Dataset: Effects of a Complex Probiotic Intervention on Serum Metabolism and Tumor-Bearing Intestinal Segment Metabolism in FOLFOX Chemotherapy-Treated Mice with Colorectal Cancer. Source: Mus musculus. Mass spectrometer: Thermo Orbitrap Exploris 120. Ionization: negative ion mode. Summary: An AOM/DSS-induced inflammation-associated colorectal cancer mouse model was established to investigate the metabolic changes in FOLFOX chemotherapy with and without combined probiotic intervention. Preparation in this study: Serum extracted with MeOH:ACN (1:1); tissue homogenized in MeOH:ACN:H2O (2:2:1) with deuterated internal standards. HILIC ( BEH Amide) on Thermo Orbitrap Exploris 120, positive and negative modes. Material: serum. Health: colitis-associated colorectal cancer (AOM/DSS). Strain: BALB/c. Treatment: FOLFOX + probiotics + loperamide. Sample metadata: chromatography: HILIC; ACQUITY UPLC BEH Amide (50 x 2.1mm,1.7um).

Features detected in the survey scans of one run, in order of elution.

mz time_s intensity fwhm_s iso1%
129.019 7 3.2e4 5 -
283.255 8 3.3e4 5 -
248.972 12 2.5e5 2 -
217.051 13 1.8e6 3 -
279.017 13 1.4e6 5 -
351.017 14 2.0e6 4 -
291.035 14 1.8e6 3 -
368.973 14 1.3e6 2 -
249.023 14 8.1e5 5 -
261.042 14 1.5e6 3 -
263.021 14 1.4e6 5 -
73.029 14 1.0e6 10 -
495.312 15 1.2e6 4 -
219.999 15 6.8e5 5 -
248.005 16 1.3e6 3 -
264.983 16 1.2e6 5 -
241.975 16 9.6e5 3 -
1036.768 16 1.9e6 3 -
275.022 16 1.5e6 5 -
261.006 16 1.2e6 5 -
728.555 20 1.2e6 5 -
1063.811 20 1.7e6 3 -
1086.806 20 1.5e6 3 -
599.442 21 2.0e6 3 -
1060.790 21 1.7e6 3 -
627.461 21 1.6e6 3 -
1084.791 21 1.4e6 3 -
597.427 22 1.4e6 4 -
121.029 22 8.4e5 5 -
116.928 24 1.6e6 15 -
573.427 24 1.2e6 4 -
235.133 25 9.3e5 3 -
222.991 26 2.0e6 3 -
263.999 26 1.9e6 2 -
855.499 26 1.9e6 3 -
860.533 26 1.2e6 3 -
831.500 26 1.2e6 3 -
886.545 26 9.3e5 2 -
309.206 26 1.9e6 3 -
263.164 26 1.3e6 2 -
